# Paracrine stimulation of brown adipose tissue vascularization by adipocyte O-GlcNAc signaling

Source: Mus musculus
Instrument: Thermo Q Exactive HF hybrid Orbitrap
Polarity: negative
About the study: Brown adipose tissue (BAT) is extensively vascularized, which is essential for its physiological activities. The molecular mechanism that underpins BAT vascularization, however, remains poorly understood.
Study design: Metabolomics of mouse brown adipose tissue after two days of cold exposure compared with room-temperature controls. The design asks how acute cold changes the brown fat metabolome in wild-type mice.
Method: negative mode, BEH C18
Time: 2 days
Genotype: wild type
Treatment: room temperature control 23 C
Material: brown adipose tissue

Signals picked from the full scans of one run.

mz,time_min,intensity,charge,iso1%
247.0222,10.73,1.4e4,-,-
641.5739,10.73,1.4e4,-,-
483.2811,10.73,1.3e4,-,-
351.2517,10.74,3.0e5,1,19
248.9603,10.74,2.2e5,1,5
102.9568,10.74,1.3e5,-,-
316.9478,10.74,1.2e5,-,-
368.2417,10.74,9.9e4,1,21
419.2390,10.74,5.5e4,1,22
104.9539,10.74,4.1e4,-,-
750.5486,10.74,4.0e4,1,49
487.2262,10.74,3.1e4,-,-
699.5186,10.74,2.9e4,-,-
383.1893,10.74,2.4e4,-,-
589.5179,10.74,2.3e4,-,-
70.8173,10.74,2.0e4,-,-
186.9295,10.74,1.7e4,-,-
254.9167,10.74,1.7e4,-,-
193.0353,10.74,1.4e4,-,-
801.5510,10.75,4.4e4,1,34
897.4932,10.75,3.8e4,1,41
329.2697,10.75,3.1e4,1,25
341.2228,10.75,2.4e4,-,-
555.2144,10.75,1.6e4,-,-
780.4833,10.76,2.0e4,1,41
766.5434,10.76,1.5e4,1,44
144.0456,10.77,1.8e4,-,-
923.5086,10.78,1.1e5,1,47
712.4946,10.78,1.0e5,1,43
461.2488,10.78,3.1e4,2,66
572.5014,10.78,3.0e4,-,-
945.4919,10.78,3.0e4,1,47
598.5166,10.79,6.8e4,-,-
816.5788,10.79,4.6e4,1,55
359.2954,10.80,4.2e4,-,-
573.4943,10.80,2.5e4,1,44
792.5585,10.80,1.2e4,-,-
1010.5383,10.81,1.4e4,-,-
874.5640,10.82,1.8e5,1,54
571.4979,10.82,8.4e4,-,-
942.5523,10.82,3.3e4,1,55
599.5193,10.82,2.5e4,-,-
812.5843,10.82,1.4e4,1,43
831.6621,10.82,1.4e4,-,-
816.5196,10.82,1.3e4,-,-
377.2672,10.84,1.6e5,1,19
748.5330,10.84,6.5e4,1,48
394.2574,10.84,6.2e4,1,19
445.2544,10.84,3.4e4,-,-
77.3213,10.84,1.6e4,-,-
367.2382,10.84,1.5e4,-,-
135.0453,10.84,1.3e4,-,-
355.2855,10.85,2.4e4,-,-
513.2414,10.85,1.7e4,-,-
151.0402,10.85,1.6e4,-,-
786.5112,10.85,2.4e5,1,48
491.3590,10.86,2.6e5,1,29
854.4995,10.86,4.1e4,1,57
790.5032,10.86,1.2e4,-,-
922.4857,10.88,1.6e4,-,-
775.6007,10.89,1.9e4,-,-
774.5308,10.89,1.9e4,1,52
915.6019,10.89,1.5e4,1,56
790.5420,10.89,1.4e4,1,63
461.2489,10.91,4.8e4,2,55
897.4932,10.91,3.3e4,1,43
923.5085,10.92,2.2e5,1,48
945.4922,10.92,6.1e4,1,50
1013.4776,10.92,1.7e4,1,57
239.0595,10.92,1.4e4,-,-
771.5215,10.93,3.8e4,-,-
119.9470,10.93,3.3e4,-,-
94.9251,10.95,1.3e4,-,-
651.4772,10.96,1.5e4,1,51
465.3040,10.97,4.7e4,1,27
883.5379,10.99,8.9e4,1,52
381.2596,10.99,3.0e4,1,25
846.5524,11.00,2.8e4,1,50
778.5638,11.01,1.2e5,1,46
254.9885,11.01,1.8e4,-,-
279.2293,11.01,1.5e4,-,-
346.9115,11.01,1.9e4,-,-
914.5381,11.01,1.4e4,-,-
824.5474,11.02,6.0e4,1,45
335.2955,11.02,2.0e4,-,-
892.5356,11.02,1.3e4,1,48
737.4979,11.04,2.2e4,-,-
736.4943,11.07,4.7e4,-,-
918.5508,11.07,2.9e4,1,54
986.5389,11.08,1.3e4,-,-
850.5646,11.09,1.4e5,1,50
461.2489,11.09,3.6e4,2,51
923.5085,11.10,1.8e5,1,49
945.4922,11.10,5.7e4,1,50
143.0350,11.10,1.8e4,-,-
1013.4772,11.10,1.4e4,1,50
762.5117,11.11,1.0e5,1,55
365.1403,11.11,1.6e4,-,-
465.3041,11.12,1.2e5,1,27
174.0020,11.12,5.3e4,-,-
